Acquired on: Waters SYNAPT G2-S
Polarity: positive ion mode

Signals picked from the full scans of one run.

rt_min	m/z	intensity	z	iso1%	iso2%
6.04	313.3206	4.4e2	-	-	-
6.04	467.2419	4.2e2	-	-	-
6.04	556.4380	4.0e2	-	-	-
6.04	652.4079	3.8e2	-	-	-
6.04	838.6117	3.6e2	-	-	-
6.04	805.6536	3.3e2	-	-	-
6.04	212.1656	2.8e2	-	-	-
6.12	188.1283	7.0e2	-	-	-
6.12	605.3981	6.3e2	-	-	-
6.12	280.1895	6.2e2	-	-	-
6.12	759.5547	5.9e2	-	-	-
6.12	349.3295	5.8e2	-	-	-
6.12	816.6606	5.7e2	-	-	-
6.12	520.3333	5.5e2	-	-	-
6.12	733.5384	4.9e2	-	-	-
6.12	696.6477	4.3e2	-	-	-
6.12	575.4978	3.4e2	-	-	-
6.18	209.0101	7.7e2	-	-	-
6.18	839.6179	7.5e2	-	-	-
6.18	411.2810	5.3e2	-	-	-
6.18	812.5886	3.9e2	-	-	-
6.18	735.5321	2.8e2	-	-	-
6.26	846.6928	1.2e3	-	-	-
6.26	801.6401	8.5e2	-	-	-
6.26	305.1536	8.5e2	-	-	-
6.26	311.2423	5.4e2	-	-	-
6.26	335.1664	4.4e2	-	-	-
6.26	703.4047	4.3e2	-	-	-
6.26	110.0713	4.1e2	-	-	-
6.26	262.9797	3.9e2	-	-	-
6.26	256.2619	3.0e2	-	-	-
6.32	176.1281	1.2e3	-	-	-
6.32	439.1924	9.6e2	-	-	-
6.32	723.5154	7.1e2	-	-	-
6.32	752.2426	6.8e2	-	-	-
6.32	466.3459	5.2e2	-	-	-
6.32	241.2326	4.6e2	-	-	-
6.32	785.5963	3.9e2	-	-	-
6.32	737.4756	3.7e2	-	-	-
6.38	483.2181	8.2e2	-	-	-
6.38	813.6417	7.4e2	-	-	-
6.38	298.1850	6.4e2	-	-	-
6.38	278.9519	5.2e2	-	-	-
6.38	811.5831	5.1e2	-	-	-
6.38	761.6049	4.8e2	-	-	-
6.38	762.5666	4.5e2	-	-	-
6.38	790.5952	4.5e2	-	-	-
6.38	819.6590	4.0e2	-	-	-
6.38	746.5490	3.8e2	-	-	-
6.38	786.5813	3.2e2	-	-	-
6.46	790.6288	7.7e2	-	-	-
6.46	832.6601	4.9e2	-	-	-
6.46	696.4333	3.8e2	-	-	-
6.46	325.2104	3.7e2	-	-	-
6.46	835.5773	3.6e2	-	-	-
6.46	239.1483	3.5e2	-	-	-
6.52	615.4010	7.5e2	-	-	-
6.52	229.2018	6.9e2	-	-	-
6.52	786.6006	5.7e2	-	-	-
6.52	747.5533	5.0e2	-	-	-
6.52	788.6242	4.8e2	-	-	-
6.52	237.1583	4.7e2	-	-	-
6.52	467.1872	4.3e2	-	-	-
6.52	611.3515	3.5e2	-	-	-
6.60	835.2508	1.1e3	-	-	-
6.60	831.6926	6.8e2	-	-	-
6.60	720.5165	6.4e2	-	-	-
6.60	191.1408	5.0e2	-	-	-
6.60	104.9925	4.0e2	-	-	-
6.60	571.2709	3.9e2	-	-	-
6.60	561.3738	3.8e2	-	-	-
6.60	415.0341	3.6e2	-	-	-
6.60	333.2281	3.5e2	-	-	-
6.60	329.1936	3.3e2	-	-	-
6.60	467.2455	2.6e2	-	-	-
6.66	379.1356	8.6e2	-	-	-
6.66	385.2574	5.8e2	-	-	-
6.74	331.2083	1.1e3	-	-	-
6.74	816.6436	9.2e2	-	-	-
6.74	383.2535	8.6e2	-	-	-
6.74	603.5273	7.8e2	-	-	-
6.74	841.6743	7.5e2	-	-	-
6.74	119.0887	7.1e2	-	-	-
6.74	335.1088	7.1e2	-	-	-
6.74	815.6163	6.8e2	-	-	-
6.74	665.4243	5.2e2	-	-	-
6.74	814.6458	3.5e2	-	-	-
6.80	101.0090	6.5e2	-	-	-
6.80	643.2888	4.0e2	-	-	-
6.86	351.1409	5.4e2	-	-	-
6.86	840.6491	5.4e2	-	-	-
6.94	179.0355	8.8e2	-	-	-
6.94	745.5444	8.1e2	-	-	-
6.94	423.1605	5.3e2	-	-	-
6.94	296.1704	4.4e2	-	-	-
6.94	376.3575	4.1e2	-	-	-
6.94	411.2850	4.0e2	-	-	-
7.00	209.0082	7.9e2	-	-	-
7.00	813.6002	7.4e2	-	-	-
7.00	843.6605	6.4e2	1	70	-
7.00	717.5112	6.0e2	-	-	-
7.00	423.2168	5.5e2	-	-	-
7.00	761.3861	4.4e2	-	-	-
7.08	814.6220	5.5e2	-	-	-
7.08	379.1952	4.7e2	-	-	-
7.08	428.3707	3.6e2	-	-	-
7.13	629.3140	8.0e2	-	-	-
7.13	664.4621	7.4e2	-	-	-
7.13	732.1347	7.1e2	-	-	-
7.13	192.1398	6.1e2	-	-	-
7.13	776.5766	5.1e2	-	-	-
7.13	253.0458	4.9e2	-	-	-
7.13	250.0935	4.7e2	-	-	-
7.22	817.6744	1.0e3	-	-	-
7.22	102.0918	9.8e2	-	-	-
7.22	509.3590	8.2e2	-	-	-
7.22	125.1085	7.8e2	-	-	-
7.22	459.4768	7.8e2	-	-	-
7.22	322.0928	7.2e2	-	-	-
7.22	837.6062	7.2e2	-	-	-
7.22	839.6352	6.8e2	-	-	-
7.22	804.6573	6.6e2	-	-	-
7.22	275.1082	6.5e2	-	-	-
7.22	305.1857	6.4e2	-	-	-
7.22	221.1391	5.9e2	-	-	-
7.22	261.1939	5.7e2	-	-	-
7.22	306.1165	5.5e2	-	-	-
7.22	102.9688	5.4e2	-	-	-
7.22	845.6665	5.4e2	-	-	-
7.22	266.9988	5.3e2	-	-	-
7.22	228.1013	5.2e2	-	-	-
7.22	264.1952	4.5e2	-	-	-
7.22	341.3519	4.4e2	-	-	-
7.27	801.6290	9.3e2	1	61	-
7.27	489.3114	8.0e2	-	-	-
7.27	607.3911	7.1e2	-	-	-
7.27	445.2917	6.8e2	-	-	-
7.27	173.0779	6.2e2	-	-	-
7.27	179.1177	6.0e2	-	-	-
7.27	253.1888	5.8e2	-	-	-
7.27	218.1868	5.5e2	-	-	-
7.27	512.4120	5.5e2	-	-	-
7.27	277.1904	5.4e2	-	-	-
7.27	212.1759	5.2e2	-	-	-
7.27	210.1826	4.3e2	-	-	-
7.27	731.5340	3.4e2	-	-	-
7.33	829.6750	8.5e2	-	-	-
7.33	312.2265	8.3e2	-	-	-
7.33	126.0225	7.5e2	-	-	-
7.33	166.0866	7.5e2	-	-	-
7.33	130.0867	6.6e2	-	-	-
7.33	376.7158	6.2e2	-	-	-
7.33	144.1022	6.0e2	-	-	-
7.33	221.0847	5.4e2	-	-	-
7.33	430.2399	4.9e2	-	-	-
7.33	153.1388	4.3e2	-	-	-
7.33	110.0713	3.6e2	-	-	-
7.42	327.1932	1.2e3	-	-	-
7.42	187.1080	1.1e3	-	-	-
7.42	803.6421	1.1e3	-	-	-
7.42	135.1209	1.0e3	-	-	-
7.42	103.0392	1.0e3	-	-	-
7.42	193.1319	9.9e2	-	-	-
7.42	688.1983	9.8e2	-	-	-
7.42	280.1915	8.7e2	-	-	-
7.42	214.0382	8.5e2	-	-	-
7.42	242.1506	8.5e2	-	-	-
7.42	144.1130	8.3e2	-	-	-
7.42	351.0983	7.8e2	-	-	-
7.42	344.1481	7.2e2	-	-	-
7.42	195.1129	7.1e2	-	-	-
7.42	289.1399	6.1e2	-	-	-
7.42	335.1232	5.7e2	-	-	-
7.42	839.6118	4.9e2	-	-	-
7.42	272.1611	4.4e2	-	-	-
7.42	468.3870	4.4e2	-	-	-
7.42	183.1133	4.3e2	-	-	-
7.42	445.2615	4.2e2	-	-	-
7.47	269.1656	1.2e3	-	-	-
7.47	206.1169	1.2e3	-	-	-
7.47	166.1070	1.0e3	-	-	-
7.47	201.1594	9.6e2	-	-	-
7.47	216.1702	9.5e2	-	-	-
7.47	253.1923	9.2e2	-	-	-
7.47	763.2066	9.1e2	-	-	-
7.47	158.0925	8.5e2	-	-	-
7.47	331.2103	8.0e2	-	-	-
7.47	283.1771	7.5e2	-	-	-
7.47	241.1543	7.2e2	-	-	-
7.47	787.6211	7.1e2	-	-	-
7.47	126.1282	6.6e2	-	-	-
7.47	265.0713	6.5e2	-	-	-
7.47	236.1647	5.7e2	-	-	-
7.47	401.2624	5.6e2	-	-	-
7.47	205.1560	5.5e2	-	-	-
7.47	281.1866	5.5e2	-	-	-
7.47	815.6128	5.5e2	-	-	-
7.47	181.1330	5.1e2	-	-	-
7.47	393.2075	5.1e2	-	-	-
7.56	136.0617	1.2e3	-	-	-
